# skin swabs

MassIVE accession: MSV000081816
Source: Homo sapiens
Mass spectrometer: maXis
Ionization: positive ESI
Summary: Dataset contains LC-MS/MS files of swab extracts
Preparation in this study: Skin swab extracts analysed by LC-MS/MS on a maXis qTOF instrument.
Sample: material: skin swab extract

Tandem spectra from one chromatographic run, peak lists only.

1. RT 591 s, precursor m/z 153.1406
Strong (>20%): [153.1373]
Weak (<20%): [134.0940 124.0857]

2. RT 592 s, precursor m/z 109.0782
Strong (>20%): [109.0776]

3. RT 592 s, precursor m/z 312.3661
Strong (>20%): [312.3634 228.1205]
Weak (<20%): [310.3097 269.3038 253.1560 252.2716 252.0497 228.0048 198.8606 196.8674 165.0145 163.1082 161.0862 80.9499]

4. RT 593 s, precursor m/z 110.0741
Strong (>20%): [110.0734]
Weak (<20%): [100.9506]

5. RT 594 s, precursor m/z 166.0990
Strong (>20%): [166.1002 149.0903 125.0715 124.0858 121.9656 107.9645]
Weak (<20%): [131.8385 125.0818]

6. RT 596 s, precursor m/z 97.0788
Strong (>20%): [97.0798]

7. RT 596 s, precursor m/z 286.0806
Strong (>20%): [284.3338 284.1733 229.1168 228.1200 204.0213 80.9500]
Weak (<20%): [263.1288 240.2276 228.9638 228.8154 227.1449 225.0181 218.9537 218.9188 214.1799 169.0002 163.0967]

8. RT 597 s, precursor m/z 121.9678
Strong (>20%): [121.9669]
Weak (<20%): [104.9598 104.0014 103.9559 100.9506 92.9266]

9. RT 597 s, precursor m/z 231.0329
Strong (>20%): [231.0302 171.9939]
Weak (<20%): [204.1781 204.0253 190.0022 181.0046 173.9939 172.9930 162.9980 158.9740 149.9779 148.9787 121.9689]

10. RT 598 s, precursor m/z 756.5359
Strong (>20%): [756.5274]
Weak (<20%): [754.7520 754.5584 754.3969 754.1902 739.6508 716.1487 699.5854 690.6182 683.2597 679.7852 590.8090 550.6221 535.6929 498.8873 487.3288 449.2201 447.2899 430.9106 412.9107 387.2731 362.9368 311.8593 306.9142 289.9122 278.8933 271.8980 231.1952 218.9184 216.9263 174.1548 173.1597 158.9659 156.1330 140.0686 97.0806]

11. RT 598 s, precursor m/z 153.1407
Strong (>20%): [153.1398]
Weak (<20%): [143.9737 141.9550 138.9977 116.1177 111.0705 110.0065 94.0485 84.9579]

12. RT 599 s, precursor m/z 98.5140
Strong (>20%): [87.0053 78.0010]
Weak (<20%): [97.0067 96.0079 93.0023 91.9473 89.0100 88.0065 84.9964 82.9967 79.0122]

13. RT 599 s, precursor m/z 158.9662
Strong (>20%): [158.9672 153.9758 141.9603 133.9920 131.9719 115.9822 113.9642 97.9676 96.9690]
Weak (<20%): [157.1699 145.9583 140.9613 135.9804 128.9461 117.9618]

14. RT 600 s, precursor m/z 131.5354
Strong (>20%): [124.9651 118.9709 113.9667 112.0182 100.0207 97.0179 90.9033]
Weak (<20%): [124.1560 121.9650 120.8673 111.0173 108.9137 99.9470]
